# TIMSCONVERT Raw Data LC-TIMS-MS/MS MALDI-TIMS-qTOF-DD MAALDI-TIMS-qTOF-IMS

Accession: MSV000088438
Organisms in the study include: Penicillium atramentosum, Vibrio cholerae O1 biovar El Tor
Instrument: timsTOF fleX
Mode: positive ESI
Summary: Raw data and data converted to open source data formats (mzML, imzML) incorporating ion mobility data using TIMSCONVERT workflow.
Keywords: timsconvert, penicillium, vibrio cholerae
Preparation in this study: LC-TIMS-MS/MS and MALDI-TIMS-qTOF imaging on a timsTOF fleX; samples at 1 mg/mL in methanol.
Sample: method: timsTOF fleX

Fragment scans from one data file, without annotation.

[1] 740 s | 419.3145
| m/z | rel. int. |
|---|---|
| 149.024 | 47 |
| 149.026 | 100 |
| 149.028 | 76 |
| 149.098 | 3 |
| 149.134 | 9 |
| 150.031 | 8 |
| 167.037 | 7 |
| 293.179 | 6 |
| 403.381 | 4 |
| 419.316 | 8 |

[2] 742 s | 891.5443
| m/z | rel. int. |
|---|---|
| 123.046 | 5 |
| 887.754 | 12 |
| 889.577 | 12 |
| 891.534 | 46 |
| 891.548 | 100 |

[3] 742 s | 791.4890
| m/z | rel. int. |
|---|---|
| 790.519 | 1 |
| 790.945 | 2 |
| 791.185 | 1 |
| 791.448 | 3 |
| 791.492 | 100 |

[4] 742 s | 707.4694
| m/z | rel. int. |
|---|---|
| 135.116 | 4 |
| 151.076 | 12 |
| 199.173 | 9 |
| 379.288 | 13 |
| 579.353 | 8 |
| 605.304 | 7 |
| 621.393 | 3 |
| 635.404 | 8 |
| 670.516 | 6 |
| 688.496 | 7 |
| 704.951 | 4 |
| 705.312 | 3 |
| 705.451 | 36 |
| 705.459 | 43 |
| 705.467 | 36 |
| 707.467 | 87 |
| 707.475 | 100 |

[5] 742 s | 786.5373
| m/z | rel. int. |
|---|---|
| 99.082 | 17 |
| 115.075 | 12 |
| 117.093 | 57 |
| 133.092 | 20 |
| 157.124 | 14 |
| 173.158 | 14 |
| 215.149 | 16 |
| 244.171 | 13 |
| 302.215 | 14 |
| 321.762 | 14 |
| 330.242 | 12 |
| 500.804 | 16 |
| 777.907 | 14 |
| 784.067 | 23 |
| 784.519 | 17 |
| 784.567 | 42 |
| 784.868 | 28 |
| 786.534 | 82 |
| 786.543 | 100 |

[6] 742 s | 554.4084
| m/z | rel. int. |
|---|---|
| 102.133 | 8 |
| 107.087 | 7 |
| 147.080 | 7 |
| 307.305 | 7 |
| 441.300 | 7 |
| 455.319 | 3 |
| 493.341 | 4 |
| 509.441 | 7 |
| 519.470 | 3 |
| 535.453 | 7 |
| 535.460 | 5 |
| 537.312 | 4 |
| 537.315 | 7 |
| 537.469 | 7 |
| 538.441 | 4 |
| 552.747 | 2 |
| 554.409 | 21 |
| 554.413 | 81 |
| 554.417 | 100 |

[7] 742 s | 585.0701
| m/z | rel. int. |
|---|---|
| 97.102 | 22 |
| 113.134 | 22 |
| 131.105 | 25 |
| 138.105 | 25 |
| 147.103 | 29 |
| 173.158 | 30 |
| 185.139 | 31 |
| 214.155 | 29 |
| 272.201 | 26 |
| 300.237 | 21 |
| 336.915 | 24 |
| 358.272 | 25 |
| 491.847 | 27 |
| 578.421 | 30 |
| 582.900 | 38 |
| 582.903 | 26 |
| 582.907 | 73 |
| 582.911 | 36 |
| 583.407 | 66 |
| 583.411 | 61 |
| 583.415 | 100 |
| 583.422 | 32 |

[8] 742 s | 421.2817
| m/z | rel. int. |
|---|---|
| 177.094 | 10 |
| 207.083 | 9 |
| 233.082 | 12 |
| 238.098 | 9 |
| 251.082 | 8 |
| 251.092 | 8 |
| 252.084 | 10 |
| 252.092 | 7 |
| 260.095 | 12 |
| 292.136 | 10 |
| 309.161 | 9 |
| 321.162 | 9 |
| 321.164 | 17 |
| 321.167 | 30 |
| 322.156 | 13 |
| 322.168 | 9 |
| 350.209 | 8 |
| 363.203 | 10 |
| 363.209 | 8 |
| 363.227 | 7 |
| 421.282 | 45 |
| 421.285 | 100 |

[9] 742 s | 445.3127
| m/z | rel. int. |
|---|---|
| 136.121 | 15 |
| 347.005 | 10 |
| 400.087 | 10 |
| 445.319 | 100 |

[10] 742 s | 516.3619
| m/z | rel. int. |
|---|---|
| 104.085 | 7 |
| 117.095 | 8 |
| 256.828 | 5 |
| 257.246 | 4 |
| 278.718 | 12 |
| 291.156 | 10 |
| 379.100 | 11 |
| 427.307 | 8 |
| 472.324 | 3 |
| 516.359 | 20 |
| 516.362 | 56 |
| 516.366 | 100 |

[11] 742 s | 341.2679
| m/z | rel. int. |
|---|---|
| 98.070 | 16 |
| 179.142 | 23 |
| 341.268 | 100 |
| 341.271 | 28 |

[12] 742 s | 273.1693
| m/z | rel. int. |
|---|---|
| 198.863 | 2 |
| 236.132 | 6 |
| 273.166 | 43 |
| 273.169 | 100 |
| 273.172 | 32 |

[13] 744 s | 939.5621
| m/z | rel. int. |
|---|---|
| 95.048 | 45 |
| 105.070 | 47 |
| 105.072 | 48 |
| 109.067 | 43 |
| 123.044 | 44 |
| 124.052 | 33 |
| 126.031 | 36 |
| 127.151 | 37 |
| 142.170 | 39 |
| 145.052 | 34 |
| 152.082 | 100 |
| 173.133 | 33 |
| 177.115 | 56 |
| 184.074 | 35 |
| 199.138 | 64 |
| 199.140 | 37 |
| 221.142 | 33 |
| 383.275 | 37 |
| 933.535 | 37 |
| 939.551 | 61 |
| 939.565 | 38 |
| 939.575 | 68 |

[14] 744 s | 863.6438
| m/z | rel. int. |
|---|---|
| 101.061 | 5 |
| 123.118 | 6 |
| 130.067 | 8 |
| 130.164 | 7 |
| 131.163 | 5 |
| 133.087 | 14 |
| 141.090 | 7 |
| 171.105 | 5 |
| 200.241 | 9 |
| 201.239 | 6 |
| 221.194 | 5 |
| 229.111 | 5 |
| 441.366 | 5 |
| 751.509 | 6 |
| 785.577 | 5 |
| 786.556 | 5 |
| 861.540 | 5 |
| 863.634 | 13 |
| 863.638 | 39 |
| 863.643 | 43 |
| 863.648 | 72 |
| 863.652 | 100 |

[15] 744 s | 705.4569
| m/z | rel. int. |
|---|---|
| 109.106 | 22 |
| 121.102 | 18 |
| 163.113 | 21 |
| 165.090 | 23 |
| 168.105 | 17 |
| 309.283 | 20 |
| 337.237 | 18 |
| 351.260 | 21 |
| 362.204 | 22 |
| 406.306 | 21 |
| 436.278 | 30 |
| 502.403 | 16 |
| 512.413 | 18 |
| 561.299 | 16 |
| 634.369 | 19 |
| 670.417 | 17 |
| 703.529 | 18 |
| 703.534 | 16 |
| 703.538 | 24 |
| 705.455 | 100 |
| 705.459 | 79 |
| 705.463 | 28 |

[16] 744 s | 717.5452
| m/z | rel. int. |
|---|---|
| 113.025 | 8 |
| 118.123 | 5 |
| 151.088 | 10 |
| 215.086 | 4 |
| 283.847 | 6 |
| 387.214 | 4 |
| 425.219 | 6 |
| 468.113 | 3 |
| 503.314 | 8 |
| 582.472 | 3 |
| 621.460 | 3 |
| 659.456 | 1 |
| 676.532 | 4 |
| 677.613 | 4 |
| 715.539 | 4 |
| 717.548 | 100 |

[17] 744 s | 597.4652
| m/z | rel. int. |
|---|---|
| 137.102 | 34 |
| 170.127 | 40 |
| 200.129 | 5 |
| 385.298 | 19 |
| 389.275 | 32 |
| 523.370 | 6 |
| 559.291 | 43 |
| 559.294 | 38 |
| 559.298 | 22 |
| 559.302 | 44 |
| 562.535 | 12 |
| 583.457 | 24 |
| 595.573 | 10 |
| 597.465 | 56 |
| 597.468 | 24 |
| 597.472 | 100 |

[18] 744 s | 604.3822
| m/z | rel. int. |
|---|---|
| 121.066 | 100 |
| 121.068 | 43 |
| 153.091 | 30 |
| 163.080 | 65 |
| 177.129 | 52 |
| 177.136 | 25 |
| 199.109 | 43 |
| 207.103 | 21 |
| 208.110 | 19 |
| 219.142 | 31 |
| 220.145 | 30 |
| 263.165 | 26 |
| 263.168 | 31 |
| 263.170 | 28 |
| 279.186 | 10 |
| 332.220 | 25 |
| 410.202 | 8 |
| 531.292 | 48 |
| 531.296 | 37 |
| 604.387 | 34 |

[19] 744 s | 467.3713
| m/z | rel. int. |
|---|---|
| 96.091 | 14 |
| 113.097 | 13 |
| 117.072 | 6 |
| 133.087 | 19 |
| 133.102 | 12 |
| 175.016 | 48 |
| 175.018 | 48 |
| 175.020 | 16 |
| 175.148 | 15 |
| 235.110 | 6 |
| 321.147 | 15 |
| 333.183 | 13 |
| 385.183 | 12 |
| 393.301 | 11 |
| 405.351 | 7 |
| 417.373 | 13 |
| 449.387 | 6 |
| 450.416 | 14 |
| 467.368 | 47 |
| 467.371 | 100 |
| 467.375 | 58 |
| 467.378 | 33 |

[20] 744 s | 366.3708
| m/z | rel. int. |
|---|---|
| 95.087 | 7 |
| 107.085 | 4 |
| 107.087 | 9 |
| 111.081 | 6 |
| 111.114 | 5 |
| 114.092 | 5 |
| 114.094 | 6 |
| 121.102 | 6 |
| 123.118 | 7 |
| 142.125 | 7 |
| 156.141 | 5 |
| 163.147 | 5 |
| 331.337 | 5 |
| 331.340 | 5 |
| 331.343 | 10 |
| 349.346 | 16 |
| 349.349 | 28 |
| 349.352 | 18 |
| 350.354 | 5 |
| 366.369 | 15 |
| 366.372 | 23 |
| 366.375 | 100 |

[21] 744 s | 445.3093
| m/z | rel. int. |
|---|---|
| 445.279 | 25 |
| 445.312 | 59 |
| 445.316 | 100 |
| 445.319 | 41 |
| 445.322 | 13 |
| 445.326 | 37 |

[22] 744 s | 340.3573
| m/z | rel. int. |
|---|---|
| 95.085 | 1 |
| 102.092 | 2 |
| 102.093 | 3 |
| 116.108 | 1 |
| 116.115 | 1 |
| 125.094 | 1 |
| 130.128 | 1 |
| 144.140 | 1 |
| 152.146 | 1 |
| 215.218 | 1 |
| 340.358 | 49 |
| 340.361 | 100 |

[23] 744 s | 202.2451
| m/z | rel. int. |
|---|---|
| 114.130 | 8 |
| 116.144 | 34 |
| 117.144 | 17 |
| 117.148 | 55 |
| 202.247 | 100 |

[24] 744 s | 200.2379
| m/z | rel. int. |
|---|---|
| 116.144 | 4 |
| 116.146 | 6 |
| 200.239 | 46 |
| 200.241 | 100 |

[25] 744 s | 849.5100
| m/z | rel. int. |
|---|---|
| 101.058 | 27 |
| 101.061 | 60 |
| 103.078 | 27 |
| 105.065 | 40 |
| 105.072 | 82 |
| 117.093 | 31 |
| 117.095 | 100 |
| 121.068 | 32 |
| 129.092 | 28 |
| 133.089 | 60 |
| 134.088 | 30 |
| 145.124 | 27 |
| 147.082 | 49 |
| 177.111 | 34 |
| 396.907 | 30 |
| 421.818 | 27 |
| 682.489 | 28 |
| 805.513 | 39 |
| 842.555 | 39 |
| 845.576 | 27 |
| 847.488 | 30 |
| 849.514 | 85 |

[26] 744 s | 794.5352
| m/z | rel. int. |
|---|---|
| 103.078 | 25 |
| 115.113 | 47 |
| 117.095 | 33 |
| 131.075 | 20 |
| 133.087 | 33 |
| 133.091 | 29 |
| 651.107 | 21 |
| 659.383 | 20 |
| 718.437 | 22 |
| 761.056 | 26 |
| 784.855 | 22 |
| 789.852 | 20 |
| 792.057 | 34 |
| 792.061 | 38 |
| 792.546 | 21 |
| 792.564 | 30 |
| 792.568 | 20 |
| 793.022 | 22 |
| 794.531 | 50 |
| 794.536 | 45 |
| 794.540 | 100 |
| 794.545 | 30 |

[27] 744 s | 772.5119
| m/z | rel. int. |
|---|---|
| 99.082 | 30 |
| 103.078 | 26 |
| 115.077 | 55 |
| 117.093 | 100 |
| 136.083 | 26 |
| 233.174 | 28 |
| 331.734 | 24 |
| 768.201 | 26 |
| 769.200 | 23 |
| 769.853 | 32 |
| 770.195 | 51 |
| 770.524 | 38 |
| 770.542 | 70 |
| 770.550 | 56 |
| 770.559 | 81 |

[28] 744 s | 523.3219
| m/z | rel. int. |
|---|---|
| 99.121 | 18 |
| 117.071 | 17 |
| 119.085 | 27 |
| 119.087 | 39 |
| 119.088 | 100 |
| 119.099 | 15 |
| 193.197 | 18 |
| 209.144 | 13 |
| 297.312 | 13 |
| 342.267 | 20 |
| 357.322 | 16 |
| 406.258 | 15 |
| 407.377 | 14 |
| 419.348 | 14 |
| 465.436 | 15 |
| 487.438 | 13 |
| 507.467 | 12 |
| 509.309 | 15 |
| 521.503 | 15 |
| 523.316 | 16 |
| 523.320 | 24 |
| 523.323 | 22 |

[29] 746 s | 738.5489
| m/z | rel. int. |
|---|---|
| 200.241 | 100 |
| 201.244 | 12 |

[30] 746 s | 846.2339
| m/z | rel. int. |
|---|---|
| 99.079 | 49 |
| 101.061 | 74 |
| 101.096 | 61 |
| 101.099 | 63 |
| 115.113 | 74 |
| 115.114 | 63 |
| 117.093 | 47 |
| 131.107 | 60 |
| 145.130 | 38 |
| 149.138 | 68 |
| 189.153 | 73 |
| 270.163 | 52 |
| 619.421 | 76 |
| 644.430 | 50 |
| 832.498 | 10 |
| 841.569 | 50 |
| 843.798 | 100 |
| 844.519 | 23 |
| 844.547 | 33 |
| 846.242 | 44 |
